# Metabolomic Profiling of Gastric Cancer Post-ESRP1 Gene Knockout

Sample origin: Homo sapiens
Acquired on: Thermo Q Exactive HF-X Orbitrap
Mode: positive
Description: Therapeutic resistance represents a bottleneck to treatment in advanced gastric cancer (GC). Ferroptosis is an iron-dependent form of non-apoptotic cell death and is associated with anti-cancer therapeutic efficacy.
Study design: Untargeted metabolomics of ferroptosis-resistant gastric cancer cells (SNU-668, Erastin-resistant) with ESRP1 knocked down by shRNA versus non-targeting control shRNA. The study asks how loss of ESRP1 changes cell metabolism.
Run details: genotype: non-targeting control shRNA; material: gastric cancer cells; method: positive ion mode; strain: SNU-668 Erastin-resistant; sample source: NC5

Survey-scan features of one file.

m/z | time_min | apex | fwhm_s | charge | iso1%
441.297 | 6.78 | 1.7e6 | 5 | - | -
148.097 | 6.78 | 1.4e6 | 19 | - | -
421.328 | 6.78 | 1.4e6 | 2 | - | -
754.526 | 6.78 | 1.2e6 | 4 | - | -
419.314 | 6.78 | 1.1e6 | 11 | - | -
529.501 | 6.78 | 9.1e5 | 5 | - | -
387.234 | 6.78 | 9.0e5 | 4 | - | -
255.832 | 6.78 | 8.1e5 | 8 | - | -
160.086 | 6.78 | 7.9e5 | 8 | - | -
112.896 | 6.79 | 9.0e6 | 11 | - | -
154.042 | 6.79 | 6.4e6 | 15 | 1 | 15
691.396 | 6.79 | 3.4e6 | 3 | 1 | 40
670.466 | 6.79 | 2.1e6 | 3 | - | -
675.421 | 6.79 | 1.7e6 | 3 | - | -
188.070 | 6.79 | 1.6e6 | 8 | - | -
138.906 | 6.79 | 1.1e6 | 11 | - | -
198.862 | 6.79 | 1.1e6 | 8 | - | -
251.161 | 6.79 | 1.0e6 | 11 | - | -
196.865 | 6.80 | 1.3e6 | 12 | - | -
267.256 | 6.80 | 1.0e6 | 10 | - | -
415.309 | 6.81 | 6.4e6 | 45 | 1 | 24
102.124 | 6.81 | 2.8e6 | 8 | - | -
767.537 | 6.81 | 1.2e6 | 5 | - | -
456.323 | 6.81 | 1.2e6 | 13 | - | -
281.842 | 6.81 | 1.1e6 | 9 | - | -
413.211 | 6.81 | 8.9e5 | 3 | - | -
808.583 | 6.82 | 3.5e6 | 8 | - | -
102.124 | 6.82 | 2.8e6 | 14 | - | -
156.039 | 6.82 | 2.8e6 | 11 | - | -
205.097 | 6.82 | 1.1e6 | 10 | - | -
268.193 | 6.82 | 1.0e6 | 7 | - | -
288.768 | 6.82 | 9.8e5 | 6 | - | -
225.881 | 6.82 | 8.3e5 | 8 | - | -
619.612 | 6.82 | 2.9e6 | 3 | 1 | 51
237.146 | 6.82 | 2.7e6 | 55 | - | -
298.222 | 6.82 | 2.2e6 | 27 | - | -
718.536 | 6.82 | 1.3e6 | 8 | - | -
214.836 | 6.82 | 1.1e6 | 15 | - | -
172.133 | 6.82 | 9.9e5 | 5 | - | -
321.314 | 6.83 | 3.1e6 | 3 | - | -
766.534 | 6.83 | 1.6e6 | 7 | - | -
283.839 | 6.83 | 1.0e6 | 8 | - | -
330.753 | 6.83 | 8.0e5 | 6 | - | -
114.893 | 6.84 | 2.9e6 | 12 | - | -
212.839 | 6.84 | 1.4e6 | 10 | - | -
357.772 | 6.84 | 1.4e6 | 7 | - | -
740.518 | 6.84 | 1.2e6 | 5 | - | -
593.596 | 6.84 | 1.2e6 | 2 | - | -
447.344 | 6.84 | 1.0e6 | 4 | - | -
476.306 | 6.84 | 9.7e5 | 7 | - | -
513.363 | 6.84 | 8.7e5 | 6 | - | -
225.196 | 6.84 | 8.4e5 | 5 | - | -
429.318 | 6.84 | 8.4e5 | 10 | - | -
458.382 | 6.84 | 8.4e5 | 5 | - | -
830.565 | 6.85 | 2.1e6 | 9 | 1 | 47
809.586 | 6.85 | 1.8e6 | 12 | - | -
223.154 | 6.85 | 1.4e6 | 16 | - | -
925.654 | 6.85 | 1.1e6 | 4 | - | -
805.553 | 6.85 | 1.1e6 | 4 | - | -
770.567 | 6.85 | 1.0e6 | 7 | - | -
313.790 | 6.85 | 9.3e5 | 10 | - | -
222.868 | 6.85 | 7.4e5 | 5 | - | -
435.343 | 6.85 | 8.7e6 | 3 | 1 | 31
501.375 | 6.85 | 2.4e6 | 22 | 1 | 35
451.317 | 6.85 | 1.9e6 | 3 | - | -
297.816 | 6.85 | 1.7e6 | 7 | - | -
239.858 | 6.85 | 1.7e6 | 15 | - | -
413.362 | 6.85 | 1.5e6 | 4 | - | -
141.113 | 6.85 | 1.1e6 | 7 | - | -
111.081 | 6.85 | 8.0e5 | 9 | - | -
80.948 | 6.86 | 1.2e7 | 15 | - | -
139.915 | 6.86 | 3.2e6 | 12 | - | -
217.104 | 6.86 | 1.5e6 | 43 | - | -
433.240 | 6.86 | 1.1e6 | 10 | - | -
298.206 | 6.86 | 8.2e5 | 3 | - | -
112.896 | 6.87 | 8.5e6 | 7 | - | -
116.071 | 6.87 | 1.8e6 | 49 | - | -
299.813 | 6.87 | 1.4e6 | 14 | - | -
125.096 | 6.87 | 9.3e5 | 5 | - | -
94.045 | 6.88 | 1.8e6 | 7 | - | -
84.067 | 6.88 | 1.5e6 | 7 | - | -
301.162 | 6.88 | 1.2e6 | 9 | - | -
114.066 | 6.88 | 1.0e6 | 10 | - | -
85.085 | 6.89 | 1.3e7 | 21 | - | -
594.389 | 6.89 | 2.0e6 | 27 | - | -
516.294 | 6.89 | 1.9e6 | 4 | - | -
299.175 | 6.89 | 1.1e6 | 7 | - | -
88.097 | 6.89 | 9.8e5 | 17 | - | -
102.124 | 6.89 | 3.2e6 | 9 | - | -
340.259 | 6.89 | 1.9e6 | 22 | - | -
172.956 | 6.89 | 1.8e6 | 16 | - | -
84.079 | 6.89 | 1.7e6 | 2 | - | -
84.084 | 6.89 | 1.5e6 | 8 | - | -
783.514 | 6.89 | 1.3e6 | 10 | - | -
139.988 | 6.89 | 8.1e5 | 15 | - | -
475.324 | 6.90 | 2.2e6 | 28 | - | -
481.261 | 6.90 | 9.0e5 | 4 | - | -
142.159 | 6.91 | 2.2e6 | 24 | - | -
287.221 | 6.92 | 2.4e6 | 5 | - | -
433.386 | 6.92 | 2.3e6 | 7 | - | -
